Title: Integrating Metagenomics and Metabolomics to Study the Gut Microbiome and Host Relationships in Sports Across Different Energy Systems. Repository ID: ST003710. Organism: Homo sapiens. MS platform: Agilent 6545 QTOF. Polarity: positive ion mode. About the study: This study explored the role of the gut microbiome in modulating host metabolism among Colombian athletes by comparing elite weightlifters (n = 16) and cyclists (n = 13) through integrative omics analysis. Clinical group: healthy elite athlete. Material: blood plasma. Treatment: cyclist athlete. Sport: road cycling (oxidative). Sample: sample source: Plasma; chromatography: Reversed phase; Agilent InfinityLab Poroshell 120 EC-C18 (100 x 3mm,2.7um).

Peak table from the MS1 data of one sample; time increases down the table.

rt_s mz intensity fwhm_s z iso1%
10 102.013 1.6e3 4 - -
14 121.062 1.9e3 10 - -
22 140.952 1.3e3 7 - -
29 72.946 3.0e3 12 - -
31 116.973 1.4e3 5 - -
32 190.944 1.5e3 3 - -
33 232.926 2.5e3 5 - -
34 959.965 5.0e3 6 - -
34 943.991 1.6e3 8 - -
37 398.998 3.1e3 4 - -
37 420.980 3.0e3 4 - -
38 369.009 9.1e3 3 - -
38 279.057 7.1e3 3 - -
38 146.118 6.3e3 3 - -
38 389.974 3.2e3 4 - -
38 138.055 2.5e3 5 - -
38 405.948 2.4e3 3 - -
38 233.052 1.5e3 4 - -
38 169.060 1.5e3 5 - -
39 965.208 9.1e3 3 - -
39 169.036 8.7e3 4 - -
39 959.198 7.7e3 3 - -
39 682.064 5.5e3 4 - -
39 85.029 5.3e3 4 - -
39 142.087 5.1e3 4 - -
39 145.050 4.3e3 3 - -
39 485.358 4.3e3 4 1 34
39 258.110 2.7e3 4 - -
39 98.097 2.3e3 5 - -
39 135.044 2.3e3 5 - -
39 983.178 1.4e3 3 - -
39 974.155 8.6e3 5 1 40
39 116.071 7.3e3 10 - -
39 136.076 7.1e3 5 - -
39 123.044 5.3e3 4 - -
39 990.128 4.3e3 5 - -
39 119.049 3.5e3 4 - -
39 698.038 3.3e3 5 1 33
39 241.155 3.1e3 4 - -
39 130.086 2.6e3 4 - -
39 133.101 2.5e3 10 - -
39 141.041 2.3e3 4 - -
39 101.060 2.1e3 8 - -
39 77.039 1.9e3 4 - -
39 367.991 1.8e3 7 - -
39 147.045 1.6e3 4 - -
39 937.208 1.6e3 5 1 43
40 968.144 8.2e3 6 1 41
40 88.040 7.4e3 9 - -
40 676.053 7.1e3 6 1 38
40 104.071 6.7e3 11 - -
40 294.134 6.4e3 11 1 23
40 134.045 6.4e3 11 - -
40 188.079 6.3e3 10 - -
40 609.148 4.6e3 7 1 35
40 915.228 4.5e3 5 1 43
40 146.045 3.4e3 8 - -
40 130.050 3.0e3 8 - -
40 203.103 2.6e3 9 - -
40 923.219 2.5e3 5 - -
40 143.082 2.2e3 10 - -
40 60.045 1.9e3 6 - -
40 287.055 1.8e3 11 - -
40 100.039 1.8e3 11 - -
40 950.176 1.8e3 5 - -
40 70.065 1.7e3 5 - -
40 351.014 1.6e3 15 - -
40 115.079 1.6e3 9 - -
40 899.253 1.5e3 5 - -
40 383.966 1.4e3 5 - -
40 339.976 1.3e3 11 - -
41 901.237 7.7e3 8 1 34
41 142.050 3.1e3 8 - -
41 607.161 3.1e3 7 1 41
41 129.066 3.0e3 7 - -
41 324.002 2.9e3 7 - -
41 636.104 2.2e3 8 - -
41 115.070 2.0e3 9 - -
41 647.101 1.8e3 4 - -
41 1005.080 1.6e3 6 1 83
41 231.056 1.4e3 8 - -
42 235.093 8.3e3 13 - -
42 86.078 4.3e3 11 - -
42 928.195 4.2e3 8 1 28
42 97.076 3.0e3 11 - -
42 872.184 1.9e3 8 1 58
42 350.017 1.6e3 19 - -
43 983.102 4.3e3 9 1 66
43 258.030 1.5e3 20 - -
43 142.991 1.3e3 12 - -
44 133.091 3.8e3 11 - -
44 641.108 1.8e3 9 1 46
44 102.083 1.6e3 11 - -
45 98.984 7.3e3 12 - -
45 189.087 3.1e3 17 - -
45 157.006 2.7e3 15 - -
45 99.092 2.2e3 19 - -
45 171.022 1.9e3 8 - -
45 158.045 1.7e3 13 - -
45 580.095 1.4e3 9 - -
45 289.061 1.4e3 18 - -
46 247.123 5.7e3 5 - -
46 318.060 1.7e3 20 - -
46 82.945 1.3e3 10 - -
47 114.997 9.2e3 4 - -
47 224.128 6.9e3 5 - -
47 142.086 6.6e3 5 - -
47 112.100 5.8e3 29 - -
47 243.006 5.2e3 23 - -
47 133.031 5.1e3 5 - -
47 145.050 3.8e3 3 - -
47 692.019 3.5e3 38 1 43
47 130.086 2.9e3 4 - -
47 691.013 2.7e3 19 - -
47 150.078 2.6e3 3 - -
47 139.002 2.6e3 5 - -
47 141.066 2.4e3 11 - -
47 284.080 1.9e3 5 - -
47 150.059 1.8e3 4 - -
47 113.107 1.7e3 13 - -
47 238.075 1.5e3 6 - -
47 344.014 1.5e3 16 - -
47 199.016 1.5e3 10 - -
47 206.049 1.5e3 4 - -
48 133.008 7.9e3 4 - -
48 241.155 5.6e3 10 - -
48 262.129 3.1e3 4 - -
48 113.964 2.9e3 5 - -
48 146.081 1.6e3 6 - -
48 96.045 1.4e3 10 - -
49 107.049 7.7e3 5 - -
49 182.081 7.3e3 4 - -
49 109.065 7.0e3 3 - -
49 527.083 5.0e3 5 - -
49 117.057 5.0e3 3 - -
49 137.060 4.6e3 4 - -
49 819.173 3.0e3 4 - -
49 108.081 2.8e3 4 - -
49 342.015 1.9e3 13 - -
49 302.052 1.5e3 31 - -
50 114.075 6.5e3 25 - -
50 677.052 1.4e3 16 - -
51 662.059 2.0e3 20 - -
53 136.039 7.9e3 5 - -
53 154.050 7.5e3 5 - -
53 98.097 4.7e3 6 - -
53 229.998 2.4e3 5 - -
53 769.191 1.5e3 8 - -
53 647.021 1.4e3 32 - -
54 108.045 4.4e3 5 - -
54 257.113 2.3e3 6 - -
54 174.008 2.3e3 21 - -
54 158.963 1.6e3 11 - -
55 276.145 4.6e3 5 - -
55 110.060 2.5e3 5 - -
56 477.104 8.5e3 5 1 28
56 303.025 3.4e3 23 - -
56 448.149 1.6e3 7 - -
56 608.198 1.4e3 5 - -
58 159.066 2.2e3 8 - -
58 85.028 1.7e3 6 - -
59 96.938 1.6e3 8 - -
61 262.165 3.0e3 6 1 23
61 90.903 1.4e3 19 - -
62 111.055 1.5e3 8 - -
63 166.073 2.1e3 8 - -
63 300.024 1.6e3 25 - -
63 389.993 1.3e3 37 - -
64 147.023 1.6e3 4 - -
65 88.952 1.3e3 20 - -
67 85.945 2.2e3 55 - -
67 170.914 1.8e3 20 - -
69 151.062 5.6e3 6 1 17
69 174.113 1.4e3 6 - -
70 294.153 1.5e3 8 - -
74 247.126 1.6e3 6 - -
74 116.973 1.3e3 6 - -
75 56.942 1.5e3 6 - -
76 367.149 1.8e3 5 - -
77 247.109 1.5e3 11 - -
79 136.076 6.6e3 6 1 8
79 118.097 1.5e3 45 - -
80 120.045 4.2e3 7 - -
80 181.097 1.4e3 8 - -
80 331.047 1.3e3 10 - -
81 146.060 6.4e3 6 - -
81 117.057 3.1e3 5 - -
81 209.092 2.4e3 6 - -
81 101.038 1.6e3 6 - -
81 192.065 1.6e3 7 - -
82 121.096 5.3e3 5 - -
82 174.055 2.3e3 6 - -
82 154.061 1.5e3 5 - -
82 119.090 1.5e3 7 - -
83 102.046 6.2e3 6 - -
83 131.049 6.2e3 6 - -
83 105.070 5.4e3 6 - -
83 121.105 5.2e3 6 - -
83 121.065 4.4e3 8 - -
83 511.087 3.2e3 5 1 22
